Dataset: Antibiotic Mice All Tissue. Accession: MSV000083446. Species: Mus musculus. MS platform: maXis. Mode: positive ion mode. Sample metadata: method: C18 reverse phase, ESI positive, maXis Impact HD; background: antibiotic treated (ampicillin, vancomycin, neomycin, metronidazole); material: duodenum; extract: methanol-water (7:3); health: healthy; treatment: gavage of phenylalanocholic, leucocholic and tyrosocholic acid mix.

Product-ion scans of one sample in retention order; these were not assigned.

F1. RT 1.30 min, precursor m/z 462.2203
main peaks: m/z 242.0977	147.0762
other peaks: m/z 243.1346	243.1096	225.1193	223.0670	208.1031	203.1028	201.1258	189.0885	185.0924	173.1264	159.0766	157.1386	130.0513	129.1028	129.0671	84.0813

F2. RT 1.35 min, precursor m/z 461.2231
main peaks: m/z 242.0997
other peaks: m/z 244.1283	243.0952	241.0859	231.0974	225.1239	215.1375	212.1005	201.0645	185.1195	175.1149	173.1313	159.0728	155.0837	147.0782	130.0476	129.1030	86.0986

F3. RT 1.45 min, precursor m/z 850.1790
main peaks: m/z 229.1536
other peaks: m/z 622.0377	232.1694	231.1704	230.1568

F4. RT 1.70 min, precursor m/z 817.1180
main peaks: m/z 622.0265	196.0965	179.0694
other peaks: m/z 623.0322	622.8945	621.2709	467.2181	428.1880	427.1632	348.1649	300.1723	197.0986	197.0433	180.0828	138.0564	136.0774	126.0601	119.0493

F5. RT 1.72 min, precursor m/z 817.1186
main peaks: m/z 622.0298	196.0960	179.0690
other peaks: m/z 728.2452	623.0325	340.1443	275.1313	197.0978	147.0422	137.0592	136.0744	87.0558

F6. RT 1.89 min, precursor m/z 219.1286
main peaks: m/z 120.0833	110.0713
other peaks: m/z 174.1306	157.1384	157.0804	156.0775	148.0858	140.0855	136.9331	136.0888	136.0646	110.0488	103.0534	95.0603	86.0975

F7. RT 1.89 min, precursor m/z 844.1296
main peaks: m/z 622.0253
other peaks: m/z 624.0256	623.0369	329.1333	253.0721	223.1043	177.1046	166.0849

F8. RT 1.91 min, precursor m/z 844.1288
main peaks: m/z 622.0356
other peaks: m/z 624.0143	623.9224	623.2029	623.0512	622.2094	621.9611	621.9002	471.0389	468.0624	444.1457	315.1279	223.1090	223.0578	177.1012	167.1002	166.0873	120.0766

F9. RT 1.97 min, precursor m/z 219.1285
main peaks: m/z 156.0760	110.0712
other peaks: m/z 207.1189	175.1206	157.1378	157.0746	157.0488	148.0909	120.0782	111.0723	103.0531	98.9803	96.0773	93.0461	91.0406	86.0938	84.0579	83.0609

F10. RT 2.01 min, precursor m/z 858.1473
main peaks: m/z 622.0297	237.1224	166.0867
other peaks: m/z 623.0310	601.2761	527.2559	520.2535	489.0693	416.1060	342.1762	239.1257	238.1244	229.0981	191.1125	173.1292	171.1137	167.0885	120.0804

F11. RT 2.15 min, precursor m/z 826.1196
main peaks: m/z 622.0307	188.0697
other peaks: m/z 624.0303	623.0334	206.0970	205.0944	189.0745	146.0572

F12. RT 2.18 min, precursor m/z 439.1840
main peaks: m/z 169.0928	141.1022	120.0789
other peaks: m/z 263.1012	256.0978	244.0947	231.0794	228.1024	217.0964	200.1307	195.0877	190.0861	187.1099	159.0786	156.0726	136.0745	131.0789	103.0575

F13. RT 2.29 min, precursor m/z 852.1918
main peaks: m/z 622.0247	231.1703
other peaks: m/z 850.4080	625.3106	623.0212	622.9857	621.9333	598.2088	462.0967	310.0980	233.1812	232.1731	229.1484	205.0936	186.1658	152.0541	132.0997	116.0691

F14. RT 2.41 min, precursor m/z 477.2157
main peaks: m/z 287.1378	203.0998	201.1230	175.1146	173.0916	165.1027	159.0759	152.0560	136.0590	130.0919	129.1032	120.0803	116.0727	110.0696	102.0547
other peaks: m/z 477.2114	158.0928	147.0721

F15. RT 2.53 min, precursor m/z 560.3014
main peaks: m/z 285.1545	186.0867
other peaks: m/z 304.1293	259.0936	258.1053	228.0961	215.1390	201.1235	187.1414	187.0908	185.1283	177.0826	171.1479	169.0597	159.0728	156.0777	147.0752	129.1005

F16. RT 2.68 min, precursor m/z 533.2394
main peaks: m/z 318.1473	221.0958	188.1048	187.1069	171.0749	169.0966	143.1155	143.0806	141.1017	129.1014
other peaks: m/z 319.1506	230.1154	216.0967	201.1249	199.1071	171.1147	170.0981	150.0591

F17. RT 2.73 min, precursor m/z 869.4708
main peaks: m/z 869.4700
other peaks: m/z 641.4062	639.3785	627.3279	626.3127	569.3405	568.3448	551.3190	512.2783	491.2474	399.1905	396.2228	358.2076	325.1877	302.1331	245.1842	216.0936	215.1410

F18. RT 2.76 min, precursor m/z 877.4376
main peaks: m/z 877.4432
other peaks: m/z 875.4203	874.4841	873.4673	707.3311	689.3278	664.2853	663.3196	663.2901	630.2737	628.2681	352.2013	328.1558	256.1210	248.1235	244.1253	217.1198	215.1449

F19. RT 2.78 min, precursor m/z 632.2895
main peaks: m/z 403.1163	401.1665	357.0954	288.0851	286.1414	259.0948	258.1083	232.1290	231.0903	229.1174	201.1216	187.1069	183.1128
other peaks: m/z 386.1668	242.1464	216.0927	215.1355	183.1510

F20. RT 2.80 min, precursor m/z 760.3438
main peaks: m/z 760.3428
other peaks: m/z 758.4090	758.3144	757.3887	756.4276	669.3143	568.2731	555.3169	478.2505	455.2289	454.2274	377.2003	327.1684	326.1703	249.1071	213.0823	129.1008	86.0953

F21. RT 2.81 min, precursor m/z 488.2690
main peaks: m/z 229.1171	215.1363	201.1231	197.1271	187.1061	187.0717	175.1170	173.1269	173.0892	171.1116	169.0952	157.0970	155.0824	148.0577	141.1019	136.0762	129.1022	102.0520

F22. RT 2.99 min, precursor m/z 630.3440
main peaks: m/z 270.1444	242.1498	230.1134
other peaks: m/z 373.1747	372.1802	274.1399	243.1327	231.1163	227.1027	215.1356	213.0881	201.1226	199.1071	197.1267	185.1614	185.0918	169.1345	147.0789

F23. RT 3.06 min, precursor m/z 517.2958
main peaks: m/z 287.1331	270.1221	269.1227	186.0871	173.1267	158.0915
other peaks: m/z 252.0948	241.1234	216.0976	201.1231	200.1377	198.0854	183.1100	171.1109	169.0613	141.0664	129.1006	86.0949

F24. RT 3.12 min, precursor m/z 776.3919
main peaks: m/z 388.1816
other peaks: m/z 774.4084	457.2148	389.1837	373.1742	357.1767	346.1706	261.1593	258.1088	244.1252	244.0993	243.1345	242.1513	234.1095	217.1117	216.0962	215.1344	129.1029

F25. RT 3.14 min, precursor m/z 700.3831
main peaks: m/z 358.1964	314.2084	314.1726	276.1163	272.1595	258.1050	244.1288	211.1459	201.1238	183.1516	173.1296	173.0905	147.0762
other peaks: m/z 429.2347	229.1554	215.1413	187.1005	86.0963

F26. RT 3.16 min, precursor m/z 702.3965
main peaks: m/z 427.2905	314.2061	258.1077	244.1304	213.0869	201.1219	173.1281	147.0756
other peaks: m/z 358.2002	276.1161	272.1611	243.1373	229.1531	229.0986	215.1435	201.0838	186.0896	129.1006

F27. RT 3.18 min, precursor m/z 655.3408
main peaks: m/z 342.1730	314.1714	229.0916	211.1450	199.1057
other peaks: m/z 343.1624	296.1578	245.1160	242.1528	229.1647	229.1470	227.1036	226.1218	217.1157	215.1392	212.0629	201.1135	129.1022

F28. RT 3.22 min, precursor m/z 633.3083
main peaks: m/z 387.1866	359.1907	274.1021	217.0809
other peaks: m/z 360.1976	275.1055	259.0912	247.1290	243.1358	229.1191	215.1371	201.1234	189.0870	187.1068	187.0727	143.1175	129.1016	86.0965

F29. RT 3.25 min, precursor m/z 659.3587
main peaks: m/z 459.2402	340.1845	227.0995	199.1076
other peaks: m/z 460.2456	341.1864	244.1301	243.1331	242.1480	233.1486	229.1111	228.1059	217.0834	215.1357	201.1221	187.1075	185.1244	173.1273

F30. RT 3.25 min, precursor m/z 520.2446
main peaks: m/z 227.1002	215.1375	201.1229	197.1274	155.0807	143.1172	120.0801
other peaks: m/z 312.1883	279.1324	263.1391	214.1568	205.0972	187.1063	173.1267	171.1123	159.0915	129.1031	86.0980

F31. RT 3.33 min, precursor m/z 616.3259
main peaks: m/z 329.1811	316.1129	260.0893	258.1410	245.1298	243.1329	229.1592	229.1174	217.1294	215.1344	212.0977	201.1241	197.1286	187.0729	159.0766	143.1192
other peaks: m/z 189.1215	171.1120

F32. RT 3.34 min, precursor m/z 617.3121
main peaks: m/z 316.1145	284.1589	268.1659	245.1227	243.1337	203.1038	201.1229	197.1287	187.1074	187.0695	171.1087	169.1318	169.0958	159.0748	155.0811	141.1023	136.0752	86.0964

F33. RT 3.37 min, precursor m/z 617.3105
main peaks: m/z 245.1264	244.1267	243.1362	229.1548	229.1182	228.1369	227.1013	215.1389	213.1588	201.1209	197.1282	187.0660	171.1136	169.0953	157.1325	141.1005	136.0731	129.1001

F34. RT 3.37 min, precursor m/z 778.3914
main peaks: m/z 578.2801	375.1693	374.2038	368.1472	298.1396	211.1435	201.1221	183.1497	173.1257
other peaks: m/z 778.3939	579.2722	503.2511	369.1491	298.1763	293.1119	244.1314	230.1153	227.1002

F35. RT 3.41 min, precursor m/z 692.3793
main peaks: m/z 431.1779	413.1655	360.1375	342.1298	240.1313
other peaks: m/z 690.3680	689.3635	479.2600	432.1775	414.1679	361.1372	343.1342	316.1150	259.0910	241.0780	215.1405	203.0985	169.0954

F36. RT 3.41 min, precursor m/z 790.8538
main peaks: m/z 245.1135
other peaks: m/z 790.8571	789.3395	788.4252	788.3939	787.4174	589.2892	579.2919	578.2765	572.2639	474.2158	387.1976	360.2093	346.1642	272.1575	246.1163	229.1166	201.1275

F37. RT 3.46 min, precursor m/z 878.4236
main peaks: m/z 878.4298	431.2155
other peaks: m/z 660.2974	545.2585	449.2295	448.2230	433.2142	432.2221	420.2343	420.2039	413.2077	335.1413	334.1794	314.1381	278.1143	228.1375	213.0874	136.0733

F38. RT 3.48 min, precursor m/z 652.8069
main peaks: m/z 652.8083	650.3285	649.3289	373.1754	361.1679	276.1497	258.1427	245.1172	244.1271	226.1183	217.1136	215.1369	201.1224	187.1049	147.1106	129.1009
other peaks: m/z 356.1537	337.1522

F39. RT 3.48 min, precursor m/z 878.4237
main peaks: m/z 878.4294	448.2169	431.2148	413.2025
other peaks: m/z 876.4389	875.4474	660.2811	545.2509	483.2413	456.2644	432.2091	403.1987	334.1655	314.1389	310.1485	229.1508	213.0968	136.0769

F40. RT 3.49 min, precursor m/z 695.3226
main peaks: m/z 472.2744	373.2072	345.2142	260.1252	257.1300	242.1114	203.1032	175.1079
other peaks: m/z 695.3163	672.2939	585.2751	454.2686	444.2820	374.2093	355.1945	270.1832	215.1386	143.1219

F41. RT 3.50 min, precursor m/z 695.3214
main peaks: m/z 695.3242	472.2784	374.2142	373.2019	345.2119	270.1785	260.1233	257.1232	242.1132	203.1032	175.1059
other peaks: m/z 693.3294	672.2878	603.3254	473.2825	327.2076	244.1321	130.0855

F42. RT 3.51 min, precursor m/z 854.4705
main peaks: m/z 669.3716	668.3683	651.3406	556.2875	555.2855	538.2586
other peaks: m/z 854.4644	652.3449	640.3806	623.3518	540.3090	527.2977	510.2629	442.2050	427.2256	425.1736	314.1431	187.1055

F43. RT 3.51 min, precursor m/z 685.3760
main peaks: m/z 685.3860	555.2916	538.2604	472.2381	388.1846	200.1011
other peaks: m/z 669.3862	668.3685	651.3461	556.2881	539.2703	500.2712	473.2398	442.2112	427.2264	425.1776	328.1631	217.1300

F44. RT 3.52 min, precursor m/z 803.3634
main peaks: m/z 801.4907	801.4206	800.4852	800.4069	799.4240	799.3708	712.3936	674.3088	656.3057	613.3246	559.2594	558.2513	545.2593	472.2391	387.1824	384.1589	229.1591	229.1163

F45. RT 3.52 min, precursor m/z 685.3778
main peaks: m/z 472.2391
other peaks: m/z 683.4138	683.3699	668.3760	555.2897	538.2543	473.2403	457.2354	442.2051	425.1799	388.1808	384.1851	340.1851	328.1622	327.1598	227.0987	217.1265	200.1015

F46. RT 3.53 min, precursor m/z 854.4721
main peaks: m/z 854.4788	669.3773	668.3734	651.3426	556.2872	555.2861	538.2513
other peaks: m/z 851.4453	698.3610	652.3519	641.3503	623.3539	555.2332	544.2693	453.2408	442.2079	425.1768	412.2391

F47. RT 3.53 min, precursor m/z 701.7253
main peaks: m/z 431.1783	413.1648	360.1364	342.1271
other peaks: m/z 699.3981	699.3666	479.2642	427.2406	414.1743	343.1371	332.1342	316.1169	272.1579	259.0954	241.0811	240.1359	215.1378	213.0914

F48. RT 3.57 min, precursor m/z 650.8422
main peaks: m/z 422.1559	383.2297	314.1702	272.1250	258.1098	246.1791	243.1355	240.0972	185.1287	157.1332	147.1124
other peaks: m/z 650.8481	442.2248	375.2223	233.1634	203.1026	186.1311	147.0744

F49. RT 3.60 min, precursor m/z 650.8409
main peaks: m/z 650.8342	488.3131	315.1716	314.1681	246.1810	240.0974	233.1603	185.1273	157.1319	147.1122	147.0760
other peaks: m/z 649.3196	513.2638	387.1843	371.1897	311.1288	261.1548	243.1320

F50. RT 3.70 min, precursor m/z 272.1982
main peaks: m/z 175.1195	129.1005	110.0715	84.0778
other peaks: m/z 226.1136	192.1212	185.1064	183.1423	170.0638	159.0927	158.0932	156.0789	141.0986	136.0735	132.0811	130.1038	130.0830	112.0856

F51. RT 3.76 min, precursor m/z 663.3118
main peaks: m/z 629.3433	628.3427	386.1660
other peaks: m/z 661.3332	535.2162	517.2080	499.1924	459.2178	404.1785	368.1602	361.1815	303.1288	285.1198	284.1976	257.1240	215.1401	202.0795	175.1109

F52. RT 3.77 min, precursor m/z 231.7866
main peaks: m/z 132.0803	120.0803	110.0713	103.0551	84.0804
other peaks: m/z 175.1206	170.0609	159.0871	146.0604	143.0719	142.0679	136.0546	130.0656	129.1041	121.0825	112.0889	111.0715	83.0591

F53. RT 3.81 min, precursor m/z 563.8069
main peaks: m/z 336.1167	272.1710	244.1293	242.1496	230.1152	229.1523	229.1173	228.1362	218.1126	201.1203	201.0878	200.1345	200.1049	173.1288	136.0774	129.0995	86.0922	84.0738

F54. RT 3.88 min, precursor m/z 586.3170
main peaks: m/z 586.3189	385.2096	343.1645	319.1614	314.1757	300.1921	279.1366	247.1120	244.1294	230.0784	229.1526	213.1586	204.1331	199.1438	187.1425	187.1098	171.1501	129.1033

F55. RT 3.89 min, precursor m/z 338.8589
main peaks: m/z 281.1327	170.0917	136.0777	129.1011	124.0875	120.0789	110.0713	86.0942	84.0801
other peaks: m/z 235.1090	226.1149	183.1387	170.0618	159.0908	155.1009	130.0967	112.0875	84.0439

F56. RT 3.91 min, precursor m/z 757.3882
main peaks: m/z 755.4170	755.3629	372.2026	129.1015
other peaks: m/z 754.4413	754.3962	754.3444	445.2039	444.2058	429.2319	245.1309	244.1288	229.1520	217.1261	215.1396	204.0829	203.1023	187.1148

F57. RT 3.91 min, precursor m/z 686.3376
main peaks: m/z 684.3900
other peaks: m/z 686.3421	683.3992	572.3031	571.3026	569.3271	567.3140	456.2479	452.2841	428.2490	361.1708	343.1601	244.1300	229.1523	215.1395	211.1452	187.1045	183.1487

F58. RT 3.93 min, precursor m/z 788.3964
main peaks: m/z 788.4037	786.4128	227.1753	199.1819	86.0973
other peaks: m/z 786.4616	785.4033	661.3546	571.2742	557.3000	542.2897	462.2409	355.2262	333.1901	284.1964	244.1331	187.1058	129.1015

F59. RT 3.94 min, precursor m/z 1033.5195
main peaks: m/z 600.3375	599.3338	506.2289	436.1935	435.1889
other peaks: m/z 1031.5604	1031.5067	884.4846	599.2373	528.3049	507.2301	500.3083	486.2563	437.1882	415.2130	397.2063	284.1173	244.1314

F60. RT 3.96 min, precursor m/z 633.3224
main peaks: m/z 633.3229	518.2542	245.1124	215.1369	213.1579	201.1220	187.1411	185.1655	173.1261
other peaks: m/z 630.3655	405.1737	316.1406	286.1730	244.1302	242.1503	227.0992	216.1361	136.0748

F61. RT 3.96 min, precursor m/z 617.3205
main peaks: m/z 615.3818	244.1217	243.1326	229.1508	229.1217	227.1748	215.1371	201.1242	199.1807	189.0836	187.1077	171.1140	156.0790	155.0820	147.0757	143.1167	129.0994	127.0861

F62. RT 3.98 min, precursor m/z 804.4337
main peaks: m/z 584.3267	472.2542	471.2429	458.2276	358.1776	358.1529	356.2177	342.2062	270.1441	243.1407	229.1171	215.1376
other peaks: m/z 804.4301	443.2530	344.1874	203.1048	201.1236	86.0941

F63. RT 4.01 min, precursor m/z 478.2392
main peaks: m/z 463.2702	462.2692	355.2631	337.2532	319.2467	161.1316	126.0213
other peaks: m/z 356.2664	338.2549	300.1305	227.1422	213.1662	208.0634	199.1455	175.1456	159.1151	147.1180	129.1021

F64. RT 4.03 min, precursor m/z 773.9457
main peaks: m/z 481.2796	480.2763
other peaks: m/z 517.3024	516.2974	499.2895	498.2878	482.2787	463.2688	462.2665	355.2609	337.2528	126.0217

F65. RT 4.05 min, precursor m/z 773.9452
main peaks: m/z 498.2889	481.2801	480.2769
other peaks: m/z 517.3007	516.2991	499.2910	482.2789	463.2693	462.2663	355.2610	337.2487	126.0215

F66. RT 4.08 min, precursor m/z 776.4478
main peaks: m/z 481.2795	480.2751
other peaks: m/z 516.2970	499.2910	498.2866	482.2762	464.2652	463.2675	462.2646	355.2621	337.2504	126.0217

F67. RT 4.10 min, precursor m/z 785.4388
main peaks: m/z 538.2757	481.2796	480.2768	462.2650
other peaks: m/z 783.4791	539.2838	517.3070	517.2645	516.2958	499.2983	499.2748	498.2812	483.2725	482.2900	482.2599	480.2055	463.2700	263.1496

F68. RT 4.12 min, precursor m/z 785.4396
main peaks: m/z 538.2802	480.2774	462.2635
other peaks: m/z 541.2880	540.2840	539.2693	533.2632	516.2942	500.2895	499.2847	498.2849	482.2749	481.2894	480.2033	463.2683	337.2600	229.1524	126.0205

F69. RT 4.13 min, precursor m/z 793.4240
main peaks: m/z 481.2764	480.2769	462.2647
other peaks: m/z 790.4451	538.2778	534.2473	499.2910	498.2859	482.3084	482.2700	480.1829	463.2786	463.2488	447.8988	355.2577	337.2445	277.1634	126.0197

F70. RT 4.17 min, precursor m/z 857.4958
main peaks: m/z 599.8613	481.2769	480.2729
other peaks: m/z 781.3904	686.3061	600.8565	600.3787	600.3464	599.3514	516.2825	499.2729	498.2825	482.2822	463.2633	462.2560	454.2697	379.2285	355.2258

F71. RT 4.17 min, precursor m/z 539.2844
main peaks: m/z 520.2795	502.2575	229.1565	148.0034
other peaks: m/z 481.2886	480.2856	337.2385	230.1445	215.1382	201.1239	187.1496	171.1090	159.0867	136.0766	129.1004	126.0168	120.0763	110.0687

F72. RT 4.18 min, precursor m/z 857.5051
main peaks: m/z 600.3731	600.3301	599.8577	498.2838	480.2717	454.2621
other peaks: m/z 613.2892	600.8542	598.3320	596.8005	499.3032	482.2727	481.2888	463.2773	462.2647	456.2805	379.2301	355.2224

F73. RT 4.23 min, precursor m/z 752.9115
main peaks: m/z 481.2854	480.2750	462.2631
other peaks: m/z 686.3368	498.2961	493.3046	463.2633	355.2597	337.2450	279.1291	263.1394	259.1273	249.1143	221.1247	213.1592	185.1615	171.1132	126.0223

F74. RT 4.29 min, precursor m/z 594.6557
main peaks: m/z 554.2451	390.2120	237.1293	209.1348	204.1310	173.1245	159.0870	129.1001
other peaks: m/z 480.2728	350.2150	242.1170	229.1508	220.1057	215.1369	185.1619	166.0551	136.0734	120.0775
